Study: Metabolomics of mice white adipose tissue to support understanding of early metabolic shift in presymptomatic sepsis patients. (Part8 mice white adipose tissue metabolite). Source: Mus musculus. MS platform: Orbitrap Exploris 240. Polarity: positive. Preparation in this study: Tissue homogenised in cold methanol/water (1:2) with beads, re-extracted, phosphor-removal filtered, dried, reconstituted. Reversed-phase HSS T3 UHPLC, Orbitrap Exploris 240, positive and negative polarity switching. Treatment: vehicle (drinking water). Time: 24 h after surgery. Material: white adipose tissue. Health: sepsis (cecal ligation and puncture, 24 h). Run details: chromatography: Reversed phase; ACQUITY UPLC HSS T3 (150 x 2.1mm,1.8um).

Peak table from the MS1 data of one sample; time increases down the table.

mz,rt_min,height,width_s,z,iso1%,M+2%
359.243,9.02,3.3e5,4,-,-,-
394.280,9.02,1.3e5,3,-,-,-
415.210,9.02,1.2e5,3,-,-,-
565.354,9.02,9.3e4,3,-,-,-
226.217,9.03,1.1e5,4,-,-,-
187.133,9.03,7.5e4,7,-,-,-
503.822,9.04,1.2e5,24,-,-,-
253.143,9.04,1.2e5,7,-,-,-
195.138,9.04,1.1e5,12,-,-,-
209.190,9.04,9.8e4,14,-,-,-
293.209,9.05,2.1e5,6,-,-,-
476.307,9.05,1.1e5,24,-,-,-
292.285,9.06,7.0e5,3,-,-,-
275.222,9.06,6.6e5,5,1,22,-
135.080,9.06,1.8e5,3,-,-,-
399.179,9.06,1.6e5,3,-,-,-
468.389,9.06,1.0e5,5,-,-,-
661.312,9.06,9.9e4,13,-,-,-
275.258,9.07,7.6e5,3,-,-,-
392.281,9.07,6.9e5,5,-,-,-
397.237,9.07,6.0e5,6,1,23,-
355.215,9.07,3.6e5,4,-,-,-
316.321,9.07,2.5e5,3,-,-,-
183.174,9.07,2.4e5,6,-,-,-
163.112,9.07,2.1e5,10,-,-,-
410.292,9.07,1.5e5,5,-,-,-
282.883,9.07,1.5e5,25,-,-,-
92.810,9.07,1.0e5,3,-,-,-
296.899,9.07,9.9e4,12,-,-,-
296.258,9.07,9.3e4,7,-,-,-
719.491,9.09,7.7e5,3,1,31,-
357.244,9.09,5.7e5,5,-,-,-
375.255,9.09,3.4e5,4,-,-,-
406.297,9.09,3.0e5,5,-,-,-
727.478,9.09,3.0e5,3,-,-,-
415.247,9.09,2.7e5,5,-,-,-
396.240,9.09,2.0e5,5,-,-,-
411.253,9.09,2.0e5,6,-,-,-
422.348,9.09,1.7e5,4,-,-,-
356.248,9.09,1.6e5,4,-,-,-
393.296,9.09,1.5e5,3,-,-,-
722.522,9.09,1.5e5,3,-,-,-
394.316,9.09,1.4e5,3,-,-,-
538.146,9.09,1.3e5,3,-,-,-
225.132,9.09,1.3e5,22,-,-,-
332.860,9.09,1.0e5,24,-,-,-
413.211,9.09,9.7e4,3,-,-,-
183.138,9.09,8.8e4,12,-,-,-
782.568,9.10,4.6e5,3,-,-,-
131.070,9.10,2.5e5,3,-,-,-
659.482,9.10,2.3e5,18,2,86,-
689.492,9.10,1.3e5,7,2,97,-
405.301,9.10,1.3e5,4,-,-,-
294.920,9.11,1.0e5,11,-,-,-
193.122,9.11,9.5e4,3,-,-,-
364.834,9.11,9.2e4,23,-,-,-
403.232,9.11,8.4e4,8,-,-,-
321.167,9.12,7.2e5,3,-,-,-
297.082,9.12,5.0e5,4,-,-,-
299.062,9.12,2.1e5,5,-,-,-
495.224,9.12,7.2e4,8,-,-,-
592.128,9.13,2.7e5,3,-,-,-
363.320,9.14,7.1e5,4,1,28,-
421.323,9.14,6.4e5,4,1,24,-
345.309,9.14,1.7e5,3,-,-,-
437.297,9.14,1.6e5,3,-,-,-
654.259,9.14,9.1e4,6,-,-,-
151.112,9.14,8.3e4,7,-,-,-
115.039,9.15,1.4e5,5,-,-,-
661.311,9.15,8.0e4,5,-,-,-
469.296,9.16,8.5e4,3,-,-,-
129.055,9.16,8.2e4,5,-,-,-
99.080,9.16,7.6e4,6,-,-,-
253.180,9.16,7.4e4,7,-,-,-
660.487,9.17,1.4e5,9,-,-,-
264.253,9.17,1.0e5,6,-,-,-
144.065,9.17,9.9e4,6,-,-,-
372.892,9.17,9.5e4,5,-,-,-
121.101,9.17,9.1e4,5,-,-,-
223.169,9.17,8.4e4,9,-,-,-
246.862,9.17,7.2e4,7,-,-,-
445.224,9.18,2.3e5,3,-,-,-
616.463,9.18,1.4e5,7,-,-,-
361.222,9.18,7.4e4,3,-,-,-
423.241,9.20,5.9e5,4,-,-,-
326.378,9.20,3.5e5,3,-,-,-
467.205,9.20,3.1e5,3,-,-,-
572.437,9.20,1.7e5,6,-,-,-
528.411,9.20,1.6e5,9,-,-,-
458.181,9.20,1.6e5,3,-,-,-
341.266,9.20,1.6e5,3,-,-,-
237.221,9.20,1.6e5,11,-,-,-
195.174,9.20,1.2e5,5,-,-,-
311.116,9.20,1.1e5,3,-,-,-
361.327,9.20,1.1e5,7,-,-,-
313.236,9.20,1.0e5,10,-,-,-
135.117,9.20,9.5e4,6,-,-,-
308.280,9.21,5.7e5,7,1,20,-
427.267,9.21,4.9e5,5,1,31,-
255.232,9.21,3.6e5,12,-,-,-
387.274,9.21,2.8e5,4,-,-,-
484.384,9.21,2.6e5,5,-,-,-
213.185,9.21,2.0e5,6,-,-,-
350.326,9.21,1.6e5,3,-,-,-
295.226,9.21,1.2e5,7,-,-,-
565.354,9.21,9.7e4,5,-,-,-
236.072,9.21,9.4e4,7,-,-,-
193.143,9.21,7.9e4,19,-,-,-
482.405,9.21,6.8e4,5,-,-,-
244.191,9.21,6.6e4,5,-,-,-
352.306,9.22,5.6e5,7,1,25,-
335.279,9.22,5.4e5,8,1,23,-
396.332,9.22,3.6e5,8,-,-,-
437.374,9.23,1.9e5,3,-,-,-
438.378,9.23,9.7e4,7,-,-,-
413.266,9.23,9.2e4,7,-,-,-
214.217,9.24,1.7e5,3,-,-,-
787.980,9.24,1.7e5,7,-,-,-
408.296,9.24,1.3e5,5,-,-,-
217.068,9.24,1.1e5,9,-,-,-
89.071,9.24,9.1e4,3,-,-,-
415.210,9.25,3.1e5,5,-,-,-
637.469,9.25,2.5e5,18,2,66,-
279.232,9.25,2.5e5,6,-,-,-
321.149,9.25,1.9e5,3,-,-,-
300.290,9.25,1.8e5,7,-,-,-
226.217,9.25,1.6e5,5,-,-,-
579.404,9.26,5.1e5,3,-,-,-
109.101,9.26,4.9e5,5,-,-,-
323.200,9.26,4.4e5,4,-,-,-
201.185,9.26,3.9e5,3,-,-,-
215.201,9.26,2.3e5,3,-,-,-
315.233,9.26,2.3e5,3,-,-,-
317.248,9.26,1.7e5,3,-,-,-
85.101,9.26,1.6e5,10,-,-,-
377.253,9.26,1.5e5,4,-,-,-
267.195,9.26,1.3e5,24,-,-,-
318.244,9.27,5.2e5,4,-,-,-
574.449,9.27,4.9e5,3,-,-,-
301.218,9.27,4.4e5,4,-,-,-
95.085,9.27,4.1e5,5,-,-,-
306.264,9.27,3.6e5,4,-,-,-
372.347,9.27,2.8e5,3,-,-,-
746.508,9.27,2.4e5,3,-,-,-
332.262,9.27,2.0e5,3,-,-,-
709.334,9.27,2.0e5,4,-,-,-
337.216,9.27,1.8e5,4,-,-,-
667.479,9.27,1.2e5,14,-,-,-
134.959,9.27,1.1e5,13,-,-,-
557.348,9.27,1.0e5,11,-,-,-
97.101,9.27,9.9e4,17,-,-,-
363.311,9.28,7.7e5,4,1,20,-
310.238,9.28,6.7e5,4,-,-,-
385.293,9.28,3.6e5,4,-,-,-
181.086,9.28,2.2e5,3,-,-,-
237.148,9.28,2.0e5,5,-,-,-
225.148,9.28,9.5e4,30,-,-,-
503.205,9.29,4.6e5,4,-,-,-
233.190,9.29,3.6e5,5,-,-,-
115.039,9.29,1.5e5,9,-,-,-
645.465,9.29,1.4e5,11,2,114,-
373.306,9.32,6.5e5,3,1,23,-
257.247,9.32,1.4e5,14,-,-,-
252.159,9.32,9.5e4,3,-,-,-
243.195,9.32,7.9e4,5,-,-,-
99.044,9.33,8.5e4,9,-,-,-
87.077,9.34,1.9e5,6,-,-,-
214.216,9.34,1.6e5,5,-,-,-
115.039,9.34,1.4e5,5,-,-,-
190.077,9.34,9.3e4,5,-,-,-
143.107,9.34,7.6e4,7,-,-,-
413.266,9.35,1.1e5,9,-,-,-
491.309,9.35,8.8e4,9,-,-,-
429.319,9.36,5.8e5,4,1,20,-
531.257,9.36,4.2e5,4,1,28,-
438.379,9.36,1.0e5,4,-,-,-
89.085,9.36,8.1e4,11,-,-,-
135.117,9.36,7.9e4,5,-,-,-
454.766,9.36,7.9e4,7,-,-,-
407.337,9.37,1.8e5,3,-,-,-
387.274,9.38,5.5e5,9,1,24,-
355.285,9.38,2.2e5,5,-,-,-
395.276,9.38,2.2e5,5,-,-,-
512.795,9.38,8.8e4,5,-,-,-
197.154,9.38,7.8e4,7,-,-,-
247.227,9.39,5.3e5,5,-,-,-
293.209,9.40,1.1e5,7,-,-,-
237.185,9.40,7.9e4,6,-,-,-
193.122,9.40,6.9e4,6,-,-,-
337.272,9.40,6.6e4,6,-,-,-
329.280,9.41,1.6e5,3,-,-,-
158.097,9.41,1.0e5,25,-,-,-
376.298,9.41,9.1e4,10,-,-,-
89.071,9.41,8.1e4,5,-,-,-
397.271,9.43,8.1e5,11,1,25,-
271.190,9.43,5.0e5,4,-,-,-
293.172,9.43,2.8e5,3,-,-,-
719.445,9.43,2.6e5,7,2,106,-
473.345,9.43,2.3e5,3,-,-,-
741.459,9.43,2.2e5,4,2,69,-
